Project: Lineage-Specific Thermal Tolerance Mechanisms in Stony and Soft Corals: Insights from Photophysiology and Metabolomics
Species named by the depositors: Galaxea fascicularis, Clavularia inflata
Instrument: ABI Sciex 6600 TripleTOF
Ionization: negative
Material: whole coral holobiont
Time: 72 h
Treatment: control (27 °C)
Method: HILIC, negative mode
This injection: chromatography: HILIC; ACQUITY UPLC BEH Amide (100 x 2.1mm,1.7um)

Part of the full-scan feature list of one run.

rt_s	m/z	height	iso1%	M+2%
189	727.392	1.6e4	30	10
189	1047.733	1.5e4	65	-
189	562.303	8.4e3	-	-
189	708.393	6.5e3	45	-
189	421.270	6.3e3	-	-
189	138.055	4.5e3	-	-
189	973.696	4.4e3	-	-
189	987.676	4.1e3	-	-
189	1186.557	3.3e3	-	-
189	977.665	2.8e3	-	-
189	1025.706	2.6e3	-	-
189	142.033	2.6e3	-	-
189	881.470	2.4e3	-	-
189	632.316	2.1e3	-	-
189	478.782	2.0e3	-	-
189	565.285	2.0e3	-	-
189	331.021	1.8e3	-	-
190	1002.506	2.7e4	62	18
190	999.530	1.8e4	65	17
190	667.284	1.0e4	35	37
190	243.135	9.3e3	-	-
190	921.500	8.4e3	55	-
190	764.370	5.8e3	-	-
190	564.362	5.1e3	-	-
190	714.364	4.9e3	-	-
190	706.436	4.9e3	-	-
190	358.199	4.0e3	-	-
190	781.348	3.5e3	-	-
190	344.218	3.2e3	-	-
190	658.332	2.9e3	-	-
190	1119.684	2.4e3	-	-
190	491.261	2.2e3	-	-
190	704.360	2.2e3	-	-
190	514.248	2.0e3	-	-
190	339.176	1.8e3	-	-
190	459.208	1.8e3	-	-
190	302.027	1.8e3	-	-
190	597.275	1.8e3	-	-
190	876.610	9.1e3	-	-
190	1163.734	6.0e3	-	-
